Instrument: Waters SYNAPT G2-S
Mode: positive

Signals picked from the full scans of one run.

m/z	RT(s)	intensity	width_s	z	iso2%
515.4120	7	4.2e2	7	-	-
186.0092	8	3.7e2	7	-	-
110.0836	9	4.9e2	9	-	-
288.9217	10	4.8e2	9	-	-
193.1260	10	3.6e2	7	-	-
479.2701	14	5.5e2	10	-	-
575.1003	15	5.3e2	9	-	-
81.9375	17	4.9e2	9	-	-
226.8724	19	3.8e3	7	-	-
229.1410	19	3.8e3	9	-	-
225.8653	19	2.9e3	9	-	-
109.9692	19	1.8e3	13	-	-
272.8778	19	1.8e3	10	-	-
441.8006	19	1.6e3	7	-	-
147.0312	19	1.6e3	6	-	-
301.8600	19	1.2e3	4	-	-
307.0957	20	5.8e3	7	-	-
137.9641	20	4.8e3	10	-	-
254.8676	20	4.2e3	9	-	-
106.0044	20	3.6e3	8	-	-
399.1219	20	3.4e3	7	-	-
158.0962	20	3.2e3	6	-	-
180.8676	20	2.5e3	6	-	-
245.8648	20	2.1e3	5	-	-
186.9000	20	2.0e3	6	-	-
93.9746	20	1.9e3	13	-	-
383.1261	20	1.7e3	7	-	-
520.3316	22	1.2e4	8	1	-
576.4818	22	6.5e3	9	1	-
230.8894	22	6.0e3	8	-	-
638.3937	22	5.2e3	8	1	-
465.3408	22	5.1e3	8	1	-
440.3573	22	5.0e3	7	1	-
726.4458	22	4.5e3	9	1	-
388.2526	22	4.2e3	7	-	-
246.8618	22	4.1e3	6	-	-
395.2053	22	4.1e3	9	-	-
550.3420	22	3.7e3	8	1	-
489.2894	22	3.3e3	8	-	-
473.2635	22	3.2e3	5	-	-
402.3563	22	3.1e3	9	-	-
790.5494	22	3.0e3	8	-	-
421.3151	22	3.0e3	8	-	-
577.3406	22	2.8e3	8	-	-
533.3164	22	2.8e3	10	-	-
285.0934	22	2.7e3	10	-	-
438.3418	22	2.5e3	7	-	-
506.3165	22	2.5e3	7	-	-
814.4977	22	2.5e3	8	-	-
358.2267	22	2.4e3	5	-	-
485.3451	22	2.3e3	7	-	-
533.3386	22	2.1e3	6	-	-
418.7986	22	2.1e3	7	-	-
637.3034	22	2.0e3	8	-	-
156.8899	22	2.0e3	11	-	-
265.1641	22	2.0e3	8	-	-
427.1162	22	2.0e3	7	-	-
540.4596	22	2.0e3	10	-	-
436.7731	22	1.9e3	9	-	-
964.6725	22	1.9e3	7	-	-
586.4503	22	1.9e3	5	-	-
191.9415	22	1.9e3	10	-	-
555.3506	22	1.9e3	8	-	-
680.5298	22	1.8e3	7	-	-
445.2633	22	1.8e3	8	-	-
721.5051	22	1.8e3	15	-	-
561.8873	22	1.7e3	9	-	-
637.4677	22	1.7e3	10	-	-
480.7984	22	1.6e3	15	-	-
421.2524	22	1.6e3	7	-	-
766.5288	22	1.5e3	7	-	-
105.0701	22	1.4e3	15	-	-
121.0288	22	1.3e3	9	-	-
217.1333	23	3.1e5	7	1	1
708.5598	23	6.5e4	9	1	10
752.5860	23	6.3e4	9	1	12
228.2685	23	6.3e4	7	1	-
299.1358	23	5.7e4	8	1	4
664.5339	23	5.1e4	9	1	10
277.1541	23	4.8e4	7	1	3
796.6118	23	4.7e4	9	1	14
256.2996	23	4.5e4	7	1	-
231.1487	23	4.3e4	7	1	-
341.3045	23	3.9e4	9	1	-
453.1662	23	3.1e4	8	1	15
840.6381	23	3.0e4	9	1	17
570.4197	23	2.7e4	8	1	-
244.2631	23	2.5e4	8	1	-
572.4346	23	2.5e4	7	1	-
616.4607	23	2.3e4	8	1	10
526.3937	23	2.2e4	8	1	-
309.2782	23	2.1e4	11	1	-
620.5079	23	2.1e4	9	1	9
614.4460	23	2.1e4	7	1	-
660.4867	23	2.1e4	8	1	10
415.2105	23	2.0e4	8	1	-
528.4087	23	1.9e4	8	1	-
284.3305	23	1.8e4	7	1	-
704.5129	23	1.6e4	7	1	10
884.6642	23	1.6e4	9	1	19
199.1230	23	1.5e4	7	1	-
658.4717	23	1.5e4	8	1	-
288.2890	23	1.3e4	7	1	-
415.2522	23	1.3e4	8	1	-
482.3675	23	1.2e4	7	1	-
371.2268	23	1.2e4	7	-	-
484.3829	23	1.2e4	8	1	-
476.3055	23	1.1e4	7	1	-
272.2942	23	1.1e4	7	1	-
123.0554	23	1.1e4	7	-	-
748.5391	23	1.1e4	8	1	-
245.1282	23	1.1e4	7	1	-
564.3576	23	1.1e4	8	1	-
381.2966	23	1.1e4	7	1	-
459.2788	23	1.0e4	8	-	-
608.3864	23	1.0e4	9	1	-
119.0857	23	9.6e3	8	-	-
133.0860	23	9.2e3	8	-	-
503.3047	23	9.2e3	8	1	23
432.2789	23	9.1e3	8	1	-
928.6904	23	9.0e3	9	1	18
291.1695	23	8.9e3	8	1	-
443.2965	23	8.9e3	7	1	-
261.1303	23	8.8e3	7	-	-
313.1516	23	8.7e3	8	1	-
547.3287	23	8.1e3	8	1	29
702.4981	23	8.0e3	8	1	-
372.2413	23	8.0e3	6	1	-
177.1121	23	7.5e3	8	-	-
327.2007	23	7.3e3	7	-	-
321.3147	23	7.1e3	9	1	-
315.1098	23	6.8e3	8	-	-
95.0856	23	6.8e3	8	-	-
599.4299	23	6.3e3	9	1	-
591.3536	23	6.0e3	8	1	-
792.5643	23	6.0e3	8	1	-
682.4197	23	5.9e3	7	1	-
652.4102	23	5.8e3	8	1	-
597.4162	23	5.6e3	8	1	-
594.3681	23	5.3e3	9	1	-
481.2602	23	5.3e3	8	-	-
509.3670	23	5.2e3	8	1	-
722.5020	23	5.2e3	8	1	-
746.5240	23	5.1e3	7	1	-
316.3205	23	5.0e3	8	-	-
467.3562	23	4.9e3	8	-	-
429.3716	23	4.9e3	9	1	-
474.2594	23	4.8e3	6	-	-
516.2419	23	4.8e3	8	1	-
203.1176	23	4.7e3	7	-	-
423.3301	23	4.7e3	7	-	-
395.3663	23	4.6e3	9	1	-
353.2657	23	4.5e3	7	-	-
577.3901	23	4.5e3	8	-	-
106.0287	23	4.3e3	6	-	-
569.3125	23	4.3e3	7	-	-
311.1661	23	4.3e3	7	-	-
89.0598	23	4.2e3	8	-	-
846.6019	23	4.1e3	8	-	-
339.1973	23	4.0e3	7	-	-
696.4354	23	4.0e3	8	1	-
972.7169	23	4.0e3	9	1	-
360.3229	23	4.0e3	9	-	-
443.2660	23	4.0e3	8	-	-
555.4082	23	3.9e3	8	1	-
380.2243	23	3.8e3	7	-	-
647.4110	23	3.8e3	7	1	-
770.4717	23	3.7e3	8	1	-
295.1942	23	3.7e3	9	-	-
665.3928	23	3.5e3	9	1	-
352.1930	23	3.5e3	7	-	-
368.4244	23	3.5e3	8	-	-
489.2083	23	3.4e3	9	-	-
599.3231	23	3.4e3	7	-	-
621.3677	23	3.3e3	9	1	-
554.3942	23	3.3e3	7	-	-
332.3303	23	3.3e3	8	-	-
489.3371	23	3.3e3	5	-	-
709.4709	23	3.2e3	7	-	-
637.3886	23	3.2e3	5	-	-
221.1379	23	3.2e3	9	-	-
283.1745	23	3.2e3	8	-	-
505.1821	23	3.2e3	14	-	-
836.5913	23	3.2e3	7	-	-
310.3096	23	3.1e3	8	-	-
740.4613	23	3.0e3	8	-	-
823.3120	23	2.9e3	10	-	-
430.3879	23	2.9e3	10	-	-
409.1822	23	2.8e3	8	-	-
358.9789	23	2.8e3	6	-	-
324.2432	23	2.7e3	7	-	-
643.4606	23	2.6e3	8	1	-
259.1801	23	2.6e3	7	-	-
440.2098	23	2.6e3	7	-	-
351.2014	23	2.6e3	7	-	-
266.1715	23	2.5e3	8	-	-
546.3973	23	2.5e3	6	-	-
709.4193	23	2.5e3	8	-	-
379.3044	23	2.4e3	8	-	-
441.3180	23	2.4e3	11	-	-
